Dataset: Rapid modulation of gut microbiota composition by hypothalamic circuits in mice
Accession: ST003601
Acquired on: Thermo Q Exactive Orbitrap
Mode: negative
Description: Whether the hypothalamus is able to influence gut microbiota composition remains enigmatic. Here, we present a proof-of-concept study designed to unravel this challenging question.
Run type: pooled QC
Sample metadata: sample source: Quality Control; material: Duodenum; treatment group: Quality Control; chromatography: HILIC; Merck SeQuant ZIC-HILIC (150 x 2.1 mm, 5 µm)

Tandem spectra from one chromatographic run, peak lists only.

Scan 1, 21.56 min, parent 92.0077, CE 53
67.7505 [100];
70.9981 [88];
73.5233 [79]

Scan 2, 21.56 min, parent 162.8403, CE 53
61.9884 [9];
91.9910 [4];
96.8897 [3];
162.8405 [100]

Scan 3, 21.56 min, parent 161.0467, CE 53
53.5840 [79];
58.6446 [80];
60.4019 [65];
64.5894 [93];
73.0298 [88];
79.2066 [94];
87.0914 [82];
105.8017 [100];
150.3791 [90]

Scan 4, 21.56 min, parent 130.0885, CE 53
50.5368 [3];
54.4412 [3];
61.9883 [100];
65.7224 [3];
65.8341 [3];
68.6713 [3];
70.8093 [4];
78.2839 [3];
88.0412 [9];
102.5105 [3]

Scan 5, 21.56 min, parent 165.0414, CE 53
59.0598 [87];
68.0578 [88];
78.9596 [85];
91.9906 [96];
101.0963 [85];
133.0708 [100];
139.0513 [80]

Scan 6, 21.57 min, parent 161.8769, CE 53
68.0456 [20];
76.0129 [21];
77.8863 [22];
84.0361 [19];
91.9911 [40];
110.9275 [22];
112.1384 [27];
143.8668 [100];
161.8776 [33]

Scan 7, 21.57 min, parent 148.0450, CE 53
59.9584 [72];
61.9883 [100];
62.9856 [88];
132.1628 [77]

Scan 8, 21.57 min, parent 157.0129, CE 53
50.5335 [21];
56.5431 [23];
57.3719 [20];
58.1015 [20];
89.0253 [100];
151.6340 [25]

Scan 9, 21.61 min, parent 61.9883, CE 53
61.9884 [100]

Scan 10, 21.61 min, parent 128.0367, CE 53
98.5193 [10];
99.3417 [10];
112.2422 [13];
115.3299 [11];
128.0370 [100]

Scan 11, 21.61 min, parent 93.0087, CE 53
52.1022 [77];
71.5730 [81];
75.4823 [100]

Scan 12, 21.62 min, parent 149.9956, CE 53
88.2595 [79];
91.9921 [100];
109.2058 [73];
115.6315 [82]

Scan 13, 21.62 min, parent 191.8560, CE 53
54.9246 [5];
61.9883 [100];
63.9925 [7];
82.9572 [5];
91.9919 [10];
109.0508 [6];
145.8635 [57];
163.8740 [33];
183.8540 [7]

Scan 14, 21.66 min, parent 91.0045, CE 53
55.3009 [90];
56.5260 [81];
60.7292 [100];
64.7898 [98]

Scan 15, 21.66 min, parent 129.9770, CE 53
57.1984 [3];
61.5549 [3];
61.9883 [100];
69.0894 [3];
88.0411 [6];
119.5534 [3];
124.5820 [4]

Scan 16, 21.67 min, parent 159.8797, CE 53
61.9884 [100];
91.9924 [15];
122.1271 [16];
141.8692 [87];
159.8803 [56]

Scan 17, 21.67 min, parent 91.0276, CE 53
56.1337 [84];
56.8804 [93];
66.3276 [100];
71.3890 [96];
75.3249 [91]

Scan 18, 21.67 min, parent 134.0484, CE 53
59.9492 [16];
72.0455 [19];
107.0377 [53];
134.0483 [100]

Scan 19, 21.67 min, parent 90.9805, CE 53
50.3828 [100];
66.2316 [98];
84.8119 [94]

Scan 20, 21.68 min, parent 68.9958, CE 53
55.4057 [83];
58.1497 [79];
61.3083 [88];
62.3295 [100];
62.5071 [98]

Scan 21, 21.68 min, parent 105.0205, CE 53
50.8368 [10];
59.0138 [100];
85.3246 [10];
91.5937 [10];
95.6075 [9]

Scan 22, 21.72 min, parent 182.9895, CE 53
68.9959 [100];
112.9872 [24]

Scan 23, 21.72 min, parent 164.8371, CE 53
52.0112 [9];
60.0405 [9];
78.9596 [17];
117.9663 [13];
164.8374 [100]

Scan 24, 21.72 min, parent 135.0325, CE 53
65.0145 [27];
66.0098 [15];
89.0202 [6];
89.0251 [30];
91.9899 [14];
92.0263 [100];
135.0327 [70]

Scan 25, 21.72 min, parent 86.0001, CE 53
77.1817 [21];
77.6925 [24];
86.0004 [100]

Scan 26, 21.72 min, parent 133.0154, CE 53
68.9959 [100];
71.0139 [34];
78.0949 [28];
115.0047 [40]

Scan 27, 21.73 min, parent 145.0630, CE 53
52.6506 [67];
54.6127 [70];
58.6185 [84];
59.2017 [72];
61.4357 [86];
72.8704 [95];
91.9922 [100]

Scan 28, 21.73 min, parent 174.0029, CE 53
61.9883 [100];
63.0163 [6];
91.9915 [11];
156.1595 [8]

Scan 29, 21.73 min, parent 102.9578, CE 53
60.1053 [50];
61.4590 [46];
77.9808 [56];
91.9912 [100]

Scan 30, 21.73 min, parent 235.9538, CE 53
61.9883 [100];
71.7395 [7];
76.9559 [7];
80.5548 [8];
86.7042 [10];
87.3120 [8];
91.9928 [14];
130.5808 [7]

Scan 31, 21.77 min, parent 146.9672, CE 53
61.9884 [100]

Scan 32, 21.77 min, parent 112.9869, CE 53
64.9721 [1];
68.9958 [100];
107.8528 [2];
112.9871 [5]

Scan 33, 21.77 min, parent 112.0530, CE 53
58.9418 [4];
62.0207 [4];
87.1239 [4];
91.9187 [5];
109.0088 [4];
112.0532 [100]

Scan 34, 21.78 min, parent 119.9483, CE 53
57.9710 [4];
61.9884 [100];
64.9087 [5];
72.9100 [4];
91.9915 [7]

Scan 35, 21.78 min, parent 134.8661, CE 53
65.0145 [30];
66.0097 [13];
85.8852 [6];
89.0254 [22];
92.0262 [100];
118.8450 [6];
128.0352 [6];
134.8669 [40]

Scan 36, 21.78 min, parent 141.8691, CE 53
52.7089 [65];
75.9605 [94];
76.6376 [92];
91.9906 [100];
111.4122 [81];
113.5922 [87]

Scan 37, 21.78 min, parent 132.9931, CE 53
55.6548 [19];
64.6923 [20];
68.9960 [100];
71.0141 [20]

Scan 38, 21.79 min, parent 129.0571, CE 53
62.9548 [21];
73.0585 [20];
79.0992 [28];
84.9439 [100];
91.9935 [28]

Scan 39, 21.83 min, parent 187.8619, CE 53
61.9884 [100];
141.8695 [67];
159.8801 [46];
187.8622 [6]

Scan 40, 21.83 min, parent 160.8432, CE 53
55.0211 [2];
66.0807 [2];
119.0400 [2];
153.1320 [3];
160.8434 [100]

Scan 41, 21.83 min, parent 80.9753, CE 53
53.9616 [89];
54.0655 [83];
57.8976 [100];
59.9246 [83];
62.0283 [99];
66.0724 [100];
66.9672 [100];
66.9877 [89];
72.9667 [88];
73.8803 [87]

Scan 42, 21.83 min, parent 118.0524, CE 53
57.9522 [19];
72.0093 [47];
74.0251 [100];
91.9929 [38]

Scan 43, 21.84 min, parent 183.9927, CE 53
57.9756 [27];
64.9290 [8];
68.9959 [100];
69.9993 [43];
113.9898 [17]

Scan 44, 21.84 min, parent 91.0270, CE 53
50.5005 [100];
63.5048 [91];
77.7328 [88]

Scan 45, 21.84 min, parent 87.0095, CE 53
51.8387 [100];
53.3227 [93];
65.0961 [84];
68.7101 [89];
78.8559 [92];
78.9882 [89]

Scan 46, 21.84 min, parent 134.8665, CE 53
65.0147 [49];
66.0100 [14];
89.0253 [29];
92.0262 [100];
105.9750 [7];
109.0249 [7];
120.1304 [7];
134.8669 [54]

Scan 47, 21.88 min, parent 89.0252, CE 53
71.0142 [2];
87.0099 [2];
89.0251 [100]

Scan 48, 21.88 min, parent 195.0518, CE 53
59.0138 [77];
64.9819 [87];
80.0830 [75];
91.9925 [100];
127.0869 [75];
131.1488 [75]

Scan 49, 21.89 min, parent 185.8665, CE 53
50.0798 [8];
57.9756 [20];
61.9884 [100];
89.9019 [10];
91.9935 [13];
139.8741 [52];
157.8847 [34]

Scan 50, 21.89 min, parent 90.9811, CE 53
52.7788 [100]

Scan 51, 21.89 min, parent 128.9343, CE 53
61.4854 [21];
63.0224 [21];
84.9437 [100]

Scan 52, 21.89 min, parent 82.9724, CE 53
55.2803 [90];
58.3093 [100];
64.1968 [80];
70.1383 [90];
70.4393 [89]

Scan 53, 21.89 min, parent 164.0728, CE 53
53.8970 [64];
61.9886 [100];
77.0871 [83];
91.9926 [98];
158.9686 [89]

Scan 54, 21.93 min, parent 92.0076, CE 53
50.7474 [69];
50.9152 [83];
52.6191 [80];
53.6485 [83];
55.5554 [76];
57.6284 [74];
69.3928 [100];
78.4641 [84]

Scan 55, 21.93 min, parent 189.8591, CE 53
61.9884 [100];
63.9929 [1];
91.9920 [2];
143.8665 [57];
161.8771 [38];
189.8587 [6]

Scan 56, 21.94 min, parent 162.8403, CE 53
61.9883 [9];
77.4403 [2];
78.2077 [2];
92.9047 [3];
99.1530 [2];
115.7641 [2];
124.3419 [2];
131.5917 [3];
162.8405 [100]

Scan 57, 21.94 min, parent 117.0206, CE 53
73.0297 [100];
99.0098 [13];
99.9273 [14];
114.1236 [14];
117.0209 [24]

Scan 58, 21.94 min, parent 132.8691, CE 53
62.9968 [10];
64.0889 [11];
68.9961 [48];
71.0142 [18];
114.9749 [11];
115.0054 [17];
132.8695 [100]

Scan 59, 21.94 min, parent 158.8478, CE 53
71.4945 [42];
99.0569 [50];
158.8483 [100]

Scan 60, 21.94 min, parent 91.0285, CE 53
52.1350 [63];
55.9063 [64];
62.0973 [100];
79.6061 [85];
81.8177 [81]

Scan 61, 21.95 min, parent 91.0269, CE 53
50.4140 [76];
57.3517 [73];
61.2020 [75];
69.6066 [82];
74.3324 [100];
82.1650 [85]

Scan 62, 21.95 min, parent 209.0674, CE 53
58.0523 [32];
61.9883 [100];
91.9936 [46];
122.8533 [36]

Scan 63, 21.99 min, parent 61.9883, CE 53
61.9883 [100]

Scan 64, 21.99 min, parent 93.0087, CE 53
63.6666 [96];
93.0102 [100]

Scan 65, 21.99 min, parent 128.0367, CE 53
51.0254 [6];
91.9920 [13];
121.1179 [8];
128.0366 [100]

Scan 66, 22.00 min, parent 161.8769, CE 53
60.1448 [21];
67.2651 [26];
69.2335 [22];
91.9897 [33];
143.8662 [92];
161.8769 [100]

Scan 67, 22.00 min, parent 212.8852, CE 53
61.9883 [100];
74.0060 [20];
91.9922 [31];
120.9003 [86];
203.0216 [25]

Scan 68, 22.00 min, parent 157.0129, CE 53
57.6189 [28];
59.5396 [32];
75.3795 [31];
89.0250 [100];
91.9901 [39]

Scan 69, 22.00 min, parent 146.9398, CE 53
61.9883 [100]

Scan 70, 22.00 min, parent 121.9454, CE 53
61.9883 [100];
63.9112 [11];
100.0375 [12];
105.0093 [12]

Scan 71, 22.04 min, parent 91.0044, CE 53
78.7545 [88];
86.7147 [100]

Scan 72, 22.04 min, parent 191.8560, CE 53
61.9884 [100];
145.8636 [55];
153.8677 [5];
154.0960 [5];
163.8737 [27]

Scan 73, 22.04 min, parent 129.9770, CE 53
53.7355 [3];
55.6753 [3];
56.6604 [3];
58.2593 [3];
58.8198 [3];
61.9884 [100];
99.2241 [3];
102.3856 [4];
110.3525 [3];
111.9003 [3]

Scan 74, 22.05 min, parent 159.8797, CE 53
61.9883 [93];
72.9214 [15];
75.1020 [14];
91.9923 [19];
141.8697 [100];
159.8798 [75]

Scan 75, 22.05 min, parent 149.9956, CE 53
81.0371 [83];
87.6523 [93];
90.2213 [82];
91.4159 [79];
93.1465 [94];
102.5438 [81];
129.2243 [95];
149.9956 [100]

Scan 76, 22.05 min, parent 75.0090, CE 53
75.0092 [100]

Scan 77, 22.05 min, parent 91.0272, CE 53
51.1892 [98];
56.3176 [100];
65.4597 [91];
75.2151 [97]

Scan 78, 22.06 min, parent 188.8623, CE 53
61.9884 [100];
64.9127 [15];
91.9905 [25];
106.8710 [17];
124.8928 [22];
142.8695 [19];
160.8805 [21]

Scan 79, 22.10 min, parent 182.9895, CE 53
68.9959 [100];
112.9870 [23]

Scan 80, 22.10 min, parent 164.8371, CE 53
56.7275 [10];
57.7360 [9];
70.1969 [10];
78.7648 [10];
79.5241 [11];
84.7104 [11];
92.2252 [11];
92.2440 [10];
164.8371 [100]

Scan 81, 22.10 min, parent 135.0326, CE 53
65.0146 [47];
66.0100 [24];
66.9669 [6];
89.0250 [30];
91.9924 [9];
92.0263 [100];
135.0326 [61]

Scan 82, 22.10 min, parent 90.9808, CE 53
89.2119 [99];
89.3610 [100]

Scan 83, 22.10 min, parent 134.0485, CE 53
60.0415 [14];
91.9943 [39];
107.0379 [46];
125.1093 [19];
134.0487 [100]

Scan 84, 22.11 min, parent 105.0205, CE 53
54.7066 [11];
55.3537 [11];
58.5681 [10];
59.0137 [100];
64.1922 [12];
65.8954 [12];
67.6491 [10];
68.8558 [10];
73.7332 [12];
82.0619 [11]

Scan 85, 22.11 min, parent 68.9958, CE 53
50.9782 [100];
53.0636 [76];
54.2595 [86];
57.3729 [82];
61.5014 [86]

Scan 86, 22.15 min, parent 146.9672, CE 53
61.9884 [100]

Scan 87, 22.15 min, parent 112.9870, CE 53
67.0578 [1];
68.9959 [100];
91.9900 [2];
107.9856 [2];
112.9873 [5]

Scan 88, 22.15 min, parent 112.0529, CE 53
55.0699 [4];
64.9032 [4];
91.9908 [6];
112.0532 [100]

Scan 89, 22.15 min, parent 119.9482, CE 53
54.3000 [4];
57.3169 [5];
61.9883 [100];
75.0906 [5];
76.0767 [6];
78.1871 [5];
86.6643 [5];
86.7251 [6];
92.6776 [5]

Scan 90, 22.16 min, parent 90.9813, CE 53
50.1821 [98];
54.6805 [100]

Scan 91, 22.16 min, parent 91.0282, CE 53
69.8670 [100];
83.4403 [90];
86.2100 [81]

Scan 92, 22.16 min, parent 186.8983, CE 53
61.9884 [100];
91.9901 [12];
122.8958 [62];
142.8541 [9];
144.8744 [8];
146.0048 [9];
184.1400 [8]

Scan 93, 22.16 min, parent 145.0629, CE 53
51.0338 [54];
61.0859 [49];
65.0125 [54];
70.0286 [54];
72.9441 [64];
91.9890 [94];
91.9937 [100]

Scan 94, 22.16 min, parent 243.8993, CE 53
61.9857 [18];
61.9883 [100];
73.0511 [20];
91.9912 [22]

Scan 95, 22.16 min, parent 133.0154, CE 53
68.9961 [100];
71.0140 [38];
100.9571 [32]

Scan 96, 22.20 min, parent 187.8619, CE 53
61.9884 [100];
91.9902 [1];
141.8695 [65];
159.8800 [45];
187.8624 [7]

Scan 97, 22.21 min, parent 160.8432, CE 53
80.8739 [3];
139.9824 [3];
160.8434 [100]

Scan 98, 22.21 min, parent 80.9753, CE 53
50.5717 [97];
61.2295 [95];
62.2871 [100];
66.6944 [89]

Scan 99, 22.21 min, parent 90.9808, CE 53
58.7697 [84];
77.5654 [100];
79.9595 [91]

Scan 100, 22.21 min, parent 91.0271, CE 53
51.6605 [75];
54.1243 [85];
62.1526 [85];
69.0808 [97];
81.7963 [100]

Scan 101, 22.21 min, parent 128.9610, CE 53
78.0681 [20];
84.9438 [100];
91.9890 [35];
91.9940 [36]

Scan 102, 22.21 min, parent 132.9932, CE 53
68.9958 [100];
71.0140 [27];
91.9921 [37];
104.9036 [19];
115.0055 [23]

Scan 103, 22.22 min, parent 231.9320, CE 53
55.0329 [14];
55.9416 [11];
61.9883 [100];
91.9921 [25];
99.9269 [15]

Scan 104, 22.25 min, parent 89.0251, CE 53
71.0141 [3];
78.0923 [2];
80.9880 [2];
84.0893 [2];
87.0097 [2];
89.0252 [100]

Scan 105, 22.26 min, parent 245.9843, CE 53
55.0598 [2];
61.9884 [100];
68.9962 [2];
101.3127 [2];
123.3561 [2];
129.5115 [2];
137.3982 [3]

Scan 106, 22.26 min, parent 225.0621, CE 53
61.9884 [89];
87.9261 [42];
91.9903 [48];
104.9294 [100]

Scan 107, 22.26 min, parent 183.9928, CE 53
57.9756 [50];
68.9959 [100];
69.9995 [45];
112.9873 [12];
113.9904 [36]

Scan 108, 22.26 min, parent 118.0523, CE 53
72.0093 [28];
74.0250 [100];
100.8927 [24];
118.0523 [40]

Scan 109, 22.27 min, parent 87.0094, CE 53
62.0838 [84];
68.6671 [98];
73.6383 [92];
74.8215 [100]

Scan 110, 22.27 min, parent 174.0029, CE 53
53.0830 [13];
57.9840 [12];
59.9131 [12];
61.9882 [100];
91.9910 [28];
128.0368 [14]

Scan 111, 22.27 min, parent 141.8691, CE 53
57.5869 [100];
62.6849 [85];
94.9583 [96]

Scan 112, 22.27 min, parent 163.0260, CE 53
61.9884 [100];
91.9925 [48];
125.8364 [29];
132.1761 [30]

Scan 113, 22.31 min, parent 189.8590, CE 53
61.9027 [1];
61.9883 [100];
63.9927 [1];
124.0634 [1];
143.8665 [61];
161.8771 [36];
169.8951 [1];
189.8598 [4]

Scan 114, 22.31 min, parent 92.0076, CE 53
51.9588 [92];
52.0042 [88];
75.9626 [100]

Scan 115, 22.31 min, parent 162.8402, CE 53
61.9885 [13];
91.9883 [4];
91.9932 [5];
113.8652 [3];
162.8405 [100]

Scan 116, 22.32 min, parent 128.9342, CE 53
56.8309 [13];
58.2767 [13];
66.3819 [15];
67.6062 [14];
84.9437 [100];
89.2310 [16];
91.9926 [23]

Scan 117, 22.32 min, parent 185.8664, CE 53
57.9756 [19];
61.9882 [100];
65.9895 [9];
139.8742 [49];
157.8848 [42];
165.9104 [12]

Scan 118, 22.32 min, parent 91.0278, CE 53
67.7889 [96];
87.1483 [100]
